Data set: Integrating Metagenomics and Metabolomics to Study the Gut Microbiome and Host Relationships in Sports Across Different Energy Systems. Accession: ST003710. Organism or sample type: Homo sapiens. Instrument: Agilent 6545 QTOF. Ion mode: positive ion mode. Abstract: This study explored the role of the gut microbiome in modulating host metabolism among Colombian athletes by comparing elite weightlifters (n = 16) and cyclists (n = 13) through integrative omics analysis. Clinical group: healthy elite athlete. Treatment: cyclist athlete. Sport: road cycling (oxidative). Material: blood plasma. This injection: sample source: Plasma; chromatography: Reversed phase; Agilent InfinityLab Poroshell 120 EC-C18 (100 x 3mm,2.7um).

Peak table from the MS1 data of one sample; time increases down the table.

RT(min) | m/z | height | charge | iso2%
17.93 | 733.614 | 1.9e3 | - | -
17.93 | 148.867 | 1.9e3 | - | -
17.93 | 870.512 | 1.8e3 | - | -
17.95 | 84.946 | 6.8e3 | - | -
17.95 | 706.540 | 4.0e3 | - | -
17.95 | 115.964 | 3.3e3 | - | -
17.95 | 1010.429 | 3.0e3 | - | -
17.95 | 799.641 | 2.6e3 | - | -
17.95 | 324.791 | 2.3e3 | - | -
17.95 | 485.358 | 2.2e3 | - | -
17.95 | 166.878 | 2.2e3 | - | -
17.95 | 874.504 | 2.1e3 | - | -
17.95 | 862.632 | 2.0e3 | - | -
17.95 | 254.855 | 1.9e3 | - | -
17.95 | 629.378 | 1.8e3 | - | -
17.95 | 1032.428 | 1.8e3 | - | -
17.95 | 751.613 | 1.6e3 | - | -
17.97 | 98.983 | 6.4e3 | - | -
17.97 | 215.889 | 2.6e3 | - | -
17.97 | 151.871 | 2.4e3 | - | -
17.97 | 920.452 | 2.4e3 | - | -
17.97 | 361.168 | 2.1e3 | - | -
17.97 | 150.883 | 2.0e3 | - | -
17.97 | 1034.426 | 1.9e3 | - | -
17.97 | 194.853 | 1.7e3 | - | -
17.98 | 87.937 | 6.1e3 | - | -
17.98 | 863.508 | 3.5e3 | - | -
17.98 | 773.652 | 2.0e3 | - | -
17.98 | 339.163 | 1.8e3 | - | -
17.98 | 526.329 | 1.8e3 | - | -
17.98 | 150.863 | 1.7e3 | - | -
17.98 | 576.507 | 1.7e3 | - | -
17.98 | 339.183 | 1.6e3 | - | -
17.98 | 577.519 | 1.6e3 | - | -
17.98 | 925.489 | 1.4e3 | - | -
18.00 | 250.863 | 6.8e3 | - | -
18.00 | 502.330 | 3.9e3 | - | -
18.00 | 99.968 | 3.1e3 | - | -
18.00 | 707.544 | 2.7e3 | - | -
18.00 | 799.030 | 2.7e3 | - | -
18.00 | 100.968 | 2.6e3 | - | -
18.00 | 1012.435 | 2.2e3 | - | -
18.00 | 791.575 | 2.1e3 | - | -
18.00 | 868.510 | 1.8e3 | 1 | -
18.02 | 74.938 | 5.0e3 | - | -
18.02 | 326.788 | 2.6e3 | - | -
18.02 | 192.857 | 2.3e3 | - | -
18.02 | 103.955 | 1.7e3 | - | -
18.02 | 752.556 | 1.5e3 | - | -
18.02 | 119.086 | 1.5e3 | - | -
18.03 | 118.967 | 4.7e3 | - | -
18.03 | 337.168 | 3.6e3 | - | -
18.03 | 504.346 | 2.9e3 | - | -
18.03 | 575.504 | 2.8e3 | - | -
18.03 | 506.362 | 2.8e3 | - | -
18.03 | 841.491 | 2.1e3 | - | -
18.03 | 185.079 | 1.9e3 | - | -
18.03 | 599.505 | 1.7e3 | - | -
18.03 | 867.503 | 1.6e3 | - | -
18.03 | 764.560 | 1.6e3 | - | -
18.03 | 930.488 | 1.5e3 | - | -
18.03 | 227.202 | 1.5e3 | - | -
18.03 | 104.108 | 1.4e3 | - | -
18.05 | 102.091 | 2.5e3 | - | -
18.05 | 114.956 | 2.1e3 | - | -
18.05 | 867.524 | 1.4e3 | - | -
18.05 | 478.371 | 1.4e3 | - | -
18.06 | 865.496 | 2.5e3 | - | -
18.06 | 121.101 | 1.4e3 | - | -
18.08 | 850.547 | 1.8e3 | - | -
18.08 | 800.616 | 1.8e3 | - | -
18.08 | 661.530 | 1.7e3 | - | -
18.08 | 141.114 | 1.6e3 | - | -
18.08 | 720.593 | 1.4e3 | - | -
18.08 | 603.537 | 1.4e3 | - | -
18.10 | 904.479 | 5.1e3 | 1 | -
18.10 | 479.333 | 3.9e3 | - | -
18.10 | 96.938 | 3.0e3 | - | -
18.10 | 827.548 | 2.4e3 | - | -
18.10 | 577.482 | 1.4e3 | - | -
18.10 | 77.950 | 1.3e3 | - | -
18.11 | 68.983 | 3.6e3 | - | -
18.11 | 132.102 | 1.7e3 | - | -
18.11 | 906.510 | 1.5e3 | - | -
18.11 | 64.927 | 1.5e3 | - | -
18.11 | 184.087 | 1.4e3 | - | -
18.11 | 902.481 | 1.4e3 | - | -
18.13 | 62.929 | 2.3e3 | - | -
18.13 | 627.536 | 1.8e3 | - | -
18.13 | 77.039 | 1.8e3 | - | -
18.15 | 571.430 | 5.9e3 | 2 | -
18.15 | 117.959 | 1.8e3 | - | -
18.15 | 879.494 | 1.3e3 | - | -
18.15 | 97.101 | 1.3e3 | - | -
18.16 | 67.998 | 2.3e3 | - | -
18.16 | 149.059 | 2.0e3 | - | -
18.16 | 91.931 | 1.6e3 | - | -
18.16 | 852.464 | 1.5e3 | - | -
18.16 | 288.253 | 1.3e3 | - | -
18.18 | 93.956 | 3.6e3 | - | -
18.18 | 284.295 | 3.3e3 | - | -
18.18 | 101.948 | 2.3e3 | - | -
18.18 | 432.302 | 1.7e3 | - | -
18.18 | 857.495 | 1.3e3 | - | -
18.20 | 338.378 | 2.7e3 | - | -
18.20 | 137.964 | 2.2e3 | - | -
18.21 | 619.491 | 4.7e3 | 1 | -
18.21 | 575.468 | 3.1e3 | 1 | -
18.21 | 76.943 | 1.8e3 | - | -
18.23 | 224.129 | 4.2e3 | - | -
18.23 | 107.049 | 3.0e3 | - | -
18.23 | 140.951 | 2.6e3 | - | -
18.23 | 83.930 | 2.2e3 | - | -
18.23 | 75.936 | 2.0e3 | - | -
18.23 | 95.951 | 1.5e3 | - | -
18.23 | 398.761 | 1.3e3 | - | -
18.23 | 865.486 | 1.3e3 | - | -
18.25 | 281.248 | 2.9e3 | - | -
18.25 | 549.416 | 2.4e3 | - | -
18.25 | 222.113 | 1.6e3 | - | -
18.26 | 80.940 | 3.9e3 | - | -
18.26 | 84.937 | 3.5e3 | - | -
18.26 | 568.429 | 3.1e3 | 1 | -
18.26 | 319.195 | 1.7e3 | - | -
18.26 | 110.914 | 1.5e3 | - | -
18.26 | 92.904 | 1.4e3 | - | -
18.28 | 156.890 | 2.4e3 | - | -
18.28 | 184.885 | 2.3e3 | - | -
18.31 | 121.072 | 1.3e3 | - | -
18.33 | 885.441 | 1.6e3 | - | -
18.35 | 99.935 | 1.6e3 | - | -
18.35 | 911.465 | 1.3e3 | - | -
18.35 | 85.956 | 1.3e3 | - | -
18.36 | 117.935 | 6.1e3 | - | -
18.36 | 99.925 | 3.1e3 | - | -
18.36 | 119.087 | 1.5e3 | - | -
18.36 | 883.433 | 1.4e3 | 1 | -
18.36 | 121.038 | 1.4e3 | - | -
18.38 | 90.903 | 2.0e3 | - | -
18.38 | 549.919 | 1.6e3 | - | -
18.38 | 865.494 | 1.6e3 | - | -
18.38 | 907.436 | 1.5e3 | 1 | 86
18.39 | 302.019 | 6.8e3 | 1 | -
18.39 | 102.947 | 2.8e3 | - | -
18.39 | 114.949 | 2.4e3 | - | -
18.41 | 178.123 | 1.3e3 | - | -
18.43 | 67.935 | 2.9e3 | - | -
18.43 | 243.006 | 2.2e3 | - | -
18.43 | 101.940 | 2.0e3 | - | -
18.44 | 346.009 | 3.0e3 | - | -
18.44 | 112.099 | 2.5e3 | - | -
18.49 | 98.951 | 2.9e3 | - | -
18.54 | 80.993 | 1.3e3 | - | -
18.61 | 400.936 | 1.8e3 | - | -
18.63 | 132.102 | 1.5e3 | - | -
18.68 | 86.945 | 1.8e3 | - | -
18.69 | 102.013 | 1.5e3 | - | -
18.69 | 97.008 | 1.5e3 | - | -
18.74 | 102.955 | 1.3e3 | - | -
18.81 | 73.938 | 4.7e3 | - | -
18.81 | 455.788 | 1.4e3 | - | -
18.84 | 207.875 | 1.4e3 | - | -
18.84 | 79.006 | 1.3e3 | - | -
18.87 | 105.945 | 2.2e3 | - | -
18.87 | 379.784 | 1.7e3 | - | -
18.91 | 141.959 | 1.6e3 | - | -
18.92 | 89.950 | 2.1e3 | - | -
18.94 | 480.716 | 2.8e3 | 1 | -
18.94 | 406.791 | 2.2e3 | - | -
18.94 | 89.959 | 1.8e3 | - | -
18.94 | 364.791 | 1.6e3 | - | -
18.94 | 159.874 | 1.3e3 | - | -
18.96 | 96.961 | 2.9e3 | - | -
18.96 | 262.856 | 1.6e3 | - | -
18.96 | 597.643 | 1.4e3 | - | -
18.96 | 189.865 | 1.4e3 | - | -
18.97 | 408.787 | 9.1e3 | - | -
18.97 | 90.957 | 4.1e3 | - | -
18.97 | 424.831 | 2.5e3 | - | -
18.97 | 87.944 | 2.4e3 | - | -
18.97 | 525.714 | 2.4e3 | - | -
18.99 | 81.945 | 2.5e3 | - | -
18.99 | 307.799 | 1.7e3 | - | -
18.99 | 471.794 | 1.7e3 | - | -
18.99 | 379.833 | 1.5e3 | - | -
19.01 | 318.792 | 7.8e3 | - | -
19.01 | 451.789 | 4.8e3 | - | -
19.01 | 361.794 | 2.2e3 | - | -
19.02 | 128.951 | 7.8e3 | - | -
19.02 | 74.953 | 2.8e3 | - | -
19.02 | 316.796 | 2.1e3 | - | -
19.02 | 671.643 | 1.3e3 | - | -
19.04 | 91.948 | 2.5e3 | - | -
19.04 | 98.951 | 2.1e3 | - | -
19.05 | 71.940 | 7.9e3 | - | -
19.05 | 144.867 | 2.4e3 | - | -
19.07 | 112.956 | 3.3e3 | - | -
19.07 | 409.788 | 1.3e3 | - | -
19.09 | 363.789 | 8.4e3 | - | -
19.09 | 100.932 | 3.0e3 | - | -
19.12 | 99.958 | 6.7e3 | - | -
19.12 | 217.860 | 1.9e3 | - | -
19.12 | 167.917 | 1.5e3 | - | -
19.14 | 409.790 | 1.4e3 | - | -
19.15 | 319.794 | 1.4e3 | - | -
19.20 | 69.934 | 3.0e3 | - | -
19.20 | 365.791 | 1.3e3 | - | -
19.22 | 90.958 | 4.7e3 | - | -
19.27 | 75.973 | 1.5e3 | - | -
19.29 | 67.999 | 1.9e3 | - | -
19.30 | 294.792 | 1.3e3 | - | -
19.35 | 90.974 | 2.5e3 | - | -
19.35 | 230.890 | 1.4e3 | - | -
19.37 | 82.939 | 2.3e3 | - | -
19.37 | 334.836 | 2.1e3 | - | -
19.37 | 95.952 | 1.6e3 | - | -
19.38 | 130.966 | 4.1e3 | - | -
19.38 | 86.937 | 3.4e3 | - | -
19.38 | 140.951 | 1.6e3 | - | -
19.38 | 453.728 | 1.5e3 | - | -
19.40 | 122.964 | 2.1e3 | - | -
19.42 | 88.952 | 8.0e3 | - | -
19.42 | 177.864 | 5.2e3 | - | -
19.42 | 71.949 | 4.5e3 | - | -
19.42 | 312.802 | 2.6e3 | - | -
19.42 | 180.887 | 2.3e3 | - | -
19.42 | 88.959 | 2.0e3 | - | -
19.43 | 90.966 | 5.6e3 | - | -
19.43 | 206.917 | 3.7e3 | - | -
19.43 | 109.943 | 2.5e3 | - | -
19.43 | 143.859 | 2.5e3 | - | -
19.43 | 251.864 | 1.5e3 | - | -
19.45 | 97.932 | 2.4e3 | - | -
19.45 | 101.941 | 2.2e3 | - | -
19.45 | 191.875 | 1.3e3 | - | -
19.45 | 190.898 | 1.3e3 | - | -
19.45 | 284.808 | 1.3e3 | - | -
19.47 | 161.870 | 6.2e3 | - | -
19.47 | 509.719 | 4.7e3 | - | -
19.47 | 53.939 | 2.3e3 | - | -
19.47 | 170.866 | 2.0e3 | - | -
19.47 | 81.963 | 1.7e3 | - | -
19.47 | 207.875 | 1.3e3 | - | -
19.48 | 118.943 | 4.7e3 | - | -
19.48 | 162.877 | 4.3e3 | - | -
19.48 | 91.955 | 3.8e3 | - | -
19.48 | 196.882 | 3.3e3 | - | -
19.48 | 93.984 | 2.2e3 | - | -
19.48 | 74.944 | 1.9e3 | - | -
19.48 | 202.872 | 1.8e3 | - | -
19.48 | 296.807 | 1.7e3 | - | -
19.48 | 83.940 | 1.5e3 | - | -
19.50 | 97.953 | 9.1e3 | - | -
19.50 | 172.862 | 9.1e3 | 1 | -
19.50 | 208.883 | 5.1e3 | - | -
19.50 | 111.968 | 2.4e3 | - | -
19.50 | 101.948 | 2.2e3 | - | -
19.50 | 106.953 | 1.5e3 | - | -
19.52 | 179.880 | 7.5e3 | - | -
19.52 | 218.867 | 6.3e3 | 1 | -
19.52 | 115.943 | 3.8e3 | - | -
19.52 | 137.964 | 1.8e3 | - | -
19.52 | 125.927 | 1.4e3 | - | -
19.52 | 435.719 | 1.3e3 | - | -
19.53 | 87.924 | 9.6e3 | - | -
19.53 | 235.870 | 3.9e3 | - | -
19.53 | 70.958 | 2.2e3 | - | -
19.53 | 55.942 | 1.9e3 | - | -
19.53 | 178.922 | 1.8e3 | - | -
19.53 | 216.872 | 1.5e3 | - | -
19.53 | 324.802 | 1.5e3 | - | -
19.55 | 56.943 | 6.3e3 | - | -
19.55 | 79.942 | 3.3e3 | - | -
19.55 | 188.877 | 2.4e3 | - | -
19.55 | 244.867 | 2.3e3 | - | -
19.55 | 480.765 | 2.3e3 | - | -
19.55 | 160.862 | 1.9e3 | - | -
19.55 | 177.884 | 1.5e3 | - | -
19.55 | 113.984 | 1.5e3 | - | -
19.55 | 236.877 | 1.3e3 | - | -
19.57 | 107.950 | 2.4e3 | - | -
19.57 | 251.810 | 1.9e3 | - | -
19.57 | 197.890 | 1.9e3 | - | -
19.57 | 84.946 | 1.5e3 | - | -
19.57 | 87.936 | 1.5e3 | - | -
19.58 | 73.938 | 8.3e3 | - | -
19.58 | 73.954 | 4.4e3 | - | -
19.58 | 178.872 | 4.2e3 | - | -
19.58 | 73.962 | 4.2e3 | - | -
19.58 | 73.969 | 2.0e3 | - | -
19.58 | 131.974 | 1.5e3 | - | -
19.60 | 88.942 | 4.4e3 | - | -
19.62 | 67.935 | 2.4e3 | - | -
19.62 | 103.940 | 2.2e3 | - | -
19.63 | 100.948 | 5.0e3 | - | -
19.63 | 195.875 | 1.8e3 | - | -
19.63 | 114.966 | 1.3e3 | - | -
19.63 | 101.963 | 1.3e3 | - | -
19.65 | 115.962 | 1.3e3 | - | -
19.73 | 102.955 | 1.3e3 | - | -
19.75 | 96.938 | 1.9e3 | - | -
19.90 | 170.914 | 1.7e3 | - | -
19.95 | 100.949 | 2.9e3 | - | -
19.95 | 73.954 | 2.7e3 | - | -
20.00 | 90.958 | 3.5e3 | - | -
20.16 | 88.942 | 1.7e3 | - | -
20.29 | 353.265 | 1.3e3 | - | -
20.31 | 72.954 | 6.8e3 | - | -
20.39 | 100.947 | 1.5e3 | - | -
20.57 | 67.998 | 2.3e3 | - | -
20.69 | 105.945 | 1.4e3 | - | -
20.71 | 72.946 | 5.0e3 | - | -
20.79 | 98.984 | 1.4e3 | - | -
20.80 | 115.942 | 1.6e3 | - | -
20.87 | 353.267 | 1.3e3 | - | -
20.89 | 222.113 | 1.5e3 | - | -
20.94 | 77.941 | 2.2e3 | - | -
21.04 | 100.948 | 1.6e3 | - | -
21.08 | 122.054 | 1.3e3 | - | -
21.10 | 102.013 | 1.4e3 | - | -
21.28 | 79.006 | 1.4e3 | - | -
21.28 | 100.932 | 1.3e3 | - | -
21.41 | 107.950 | 1.6e3 | - | -
21.41 | 77.039 | 1.5e3 | - | -
21.63 | 67.998 | 1.9e3 | - | -
21.93 | 86.937 | 1.9e3 | - | -
